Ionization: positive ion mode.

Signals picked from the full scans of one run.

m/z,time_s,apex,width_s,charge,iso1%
114.991,44,1.8e2,5,-,-
183.959,44,1.8e2,4,-,-
112.972,44,1.3e2,4,-,-
214.913,44,1.2e2,3,-,-
299.886,44,1.4e2,3,-,-
320.847,46,9.7e2,2,-,-
510.747,46,1.3e2,3,-,-
610.676,46,1.3e2,2,-,-
472.787,46,1.0e2,3,-,-
274.862,47,4.1e2,3,-,-
526.718,47,3.7e2,2,-,-
442.766,47,2.8e2,3,-,-
190.908,47,1.8e2,3,-,-
444.762,47,1.3e2,3,-,-
276.861,47,1.2e2,3,-,-
716.554,47,2.4e2,2,-,-
718.546,47,1.6e2,3,-,-
358.817,47,1.3e2,3,-,-
290.831,48,2.7e3,3,-,-
206.876,48,1.7e3,3,-,-
122.925,48,1.1e3,4,-,-
292.833,48,9.5e2,3,-,-
542.692,48,5.5e2,3,-,-
208.879,48,5.4e2,3,-,-
458.739,48,5.0e2,3,-,-
544.690,48,3.4e2,3,-,-
618.625,48,1.4e2,3,-,-
294.834,48,1.3e2,4,-,-
124.926,48,2.2e2,3,-,-
622.589,48,1.0e2,4,-,-
204.865,49,2.4e2,2,-,-
175.116,49,1.9e2,2,-,-
104.104,50,6.4e2,3,-,-
185.029,50,4.2e2,2,-,-
340.782,50,1.4e2,3,-,-
105.114,50,1.0e2,3,-,-
166.915,50,8.9e1,2,-,-
174.893,50,1.7e2,4,-,-
186.014,51,1.7e2,3,-,-
148.057,51,5.8e2,3,-,-
130.049,51,4.7e2,4,-,-
102.059,51,1.3e2,4,-,-
147.076,52,2.7e2,4,-,-
104.073,52,2.2e2,2,-,-
215.012,52,1.8e2,3,-,-
219.021,52,2.6e2,6,-,-
203.048,52,1.0e2,3,-,-
455.082,53,1.3e3,3,-,-
293.050,54,4.4e2,3,-,-
138.054,54,3.4e2,3,-,-
490.144,55,3.5e2,4,-,-
161.091,55,1.0e2,4,-,-
543.090,56,1.1e3,3,1,22
348.048,56,9.8e2,2,-,-
276.106,56,4.7e2,3,-,-
335.046,56,4.3e2,2,-,-
325.094,56,4.3e2,3,-,-
127.040,56,2.6e2,3,-,-
343.105,56,2.5e2,2,-,-
116.072,56,2.4e2,3,-,-
145.049,56,1.8e2,3,-,-
247.037,56,1.4e2,15,-,-
503.173,56,1.3e2,4,-,-
523.146,56,9.6e1,2,-,-
163.059,56,9.4e1,3,-,-
365.082,56,7.3e2,5,1,16
263.004,56,6.0e2,9,-,-
1065.216,56,1.9e2,3,1,40
484.080,56,1.8e2,3,-,-
707.160,56,1.7e2,3,-,-
643.119,56,1.4e2,3,-,-
476.129,56,1.2e2,3,-,-
514.088,56,1.2e2,3,-,-
136.065,56,1.1e2,2,-,-
381.042,57,3.4e3,9,-,-
382.054,57,1.2e3,6,-,-
383.054,57,9.2e2,6,1,16
723.135,57,4.8e2,4,1,27
613.111,57,1.2e2,4,-,-
460.172,57,2.1e2,4,1,28
229.148,57,9.9e1,2,-,-
118.088,58,2.3e2,4,-,-
859.044,58,1.2e2,6,-,-
623.010,59,1.2e2,3,-,-
280.933,59,1.0e2,3,-,-
242.980,59,4.3e2,4,-,-
516.967,59,1.6e2,5,-,-
276.109,74,1.0e2,3,-,-
152.057,79,8.9e1,3,-,-
118.089,79,2.0e2,3,1,9
348.048,80,1.1e3,3,1,18
146.092,80,1.0e2,2,-,-
185.005,81,9.8e1,5,-,-
150.056,85,1.5e2,7,1,11
150.058,86,1.7e2,6,-,-
133.034,86,1.3e2,6,-,-
242.983,89,2.5e2,3,-,-
169.010,89,2.0e2,4,-,-
393.961,91,2.0e2,5,-,-
139.003,91,1.7e2,4,-,-
438.952,91,1.5e2,2,-,-
437.948,91,1.5e2,4,-,-
129.019,91,1.9e2,4,-,-
408.994,91,9.1e1,4,-,-
337.071,92,1.8e2,3,2,34
123.045,108,3.2e2,12,-,-
514.096,108,8.7e1,5,-,-
322.066,109,4.6e2,2,1,17
643.121,109,3.3e2,3,1,26
322.572,109,1.5e2,2,-,-
330.044,109,1.1e2,2,-,-
332.115,110,2.4e2,3,-,-
113.037,111,1.1e2,4,-,-
229.149,111,9.7e1,7,1,18
182.075,113,6.5e2,5,1,14
613.109,113,5.3e2,4,1,28
165.051,113,4.4e2,11,-,-
136.076,113,2.7e2,4,-,-
484.082,113,1.4e2,3,1,24
269.151,113,9.6e1,5,-,-
613.114,113,5.2e2,5,1,28
307.062,113,4.8e2,3,1,26
101.027,113,1.4e2,5,1,10
147.043,113,1.0e2,4,-,-
269.147,113,9.2e1,4,-,-
346.037,114,1.1e2,5,-,-
132.101,117,3.9e2,4,-,-
348.053,117,3.6e2,4,-,-
269.098,119,6.1e2,4,-,-
136.061,119,5.0e2,4,-,-
152.056,123,2.1e2,3,-,-
284.088,123,1.2e2,2,-,-
346.096,127,1.6e2,4,-,-
229.146,129,1.3e2,6,-,-
229.149,130,1.4e2,4,-,-
261.135,131,1.5e2,3,-,-
160.075,136,8.7e1,3,-,-
247.121,148,9.3e1,3,-,-
167.088,153,2.2e2,3,-,-
121.086,153,1.6e2,3,-,-
131.052,153,8.8e1,3,-,-
384.091,158,1.4e2,3,1,25
203.134,159,9.1e1,2,-,-
281.140,161,1.1e2,3,-,-
220.110,162,4.8e2,3,-,-
404.122,166,8.9e1,4,-,-
219.044,166,9.3e1,2,-,-
404.128,166,8.8e1,3,-,-
203.136,171,1.9e2,4,-,-
233.142,171,1.6e2,4,-,-
474.140,175,6.9e2,3,1,29
319.124,176,1.0e2,3,-,-
501.091,183,3.0e2,3,1,26
235.136,186,1.9e2,4,-,-
231.162,186,1.1e2,4,-,-
229.149,186,1.2e2,9,-,-
448.163,188,9.1e2,3,1,24
205.091,192,4.2e2,3,-,-
189.066,192,1.5e2,2,-,-
593.159,193,1.3e2,3,-,-
307.153,194,1.6e2,5,-,-
561.201,196,2.3e2,3,1,34
359.208,197,1.2e2,4,-,-
338.071,198,1.4e2,2,1,21
231.163,201,3.2e2,3,1,19
787.164,208,1.2e2,3,-,-
611.120,210,1.4e2,4,-,-
438.162,214,8.7e1,3,1,24
582.110,216,3.0e3,3,1,30
1161.180,216,4.2e2,2,-,-
580.097,216,2.1e2,4,-,-
563.096,216,2.1e2,3,1,27
613.092,216,1.4e2,4,-,-
1741.264,216,1.1e2,2,-,-
608.059,216,9.6e1,3,2,51
177.053,219,1.6e2,4,1,11
449.081,220,1.7e2,3,1,22
467.090,220,1.4e2,4,-,-
401.136,222,1.4e2,4,-,-
743.143,223,1.1e2,3,-,-
408.154,226,9.8e1,3,-,-
595.117,226,2.7e2,4,1,34
582.110,228,4.4e3,4,1,36
1161.185,228,4.2e2,3,1,50
1741.260,228,3.4e2,2,1,85
563.095,228,2.5e2,5,-,-
293.104,228,1.5e2,3,-,-
1214.081,228,1.3e2,5,-,-
1215.100,228,1.2e2,4,-,-
608.060,228,9.5e1,4,1,40
580.099,228,2.7e2,3,-,-
579.092,228,2.2e2,4,-,-
613.094,228,1.8e2,7,1,38
727.147,230,1.1e2,4,-,-
408.154,231,1.1e2,4,1,33
245.177,232,2.7e2,3,-,-
580.102,232,1.9e2,3,-,-
1145.197,232,1.8e2,3,1,59
566.114,233,2.5e3,3,1,30
547.105,233,2.3e2,3,1,31
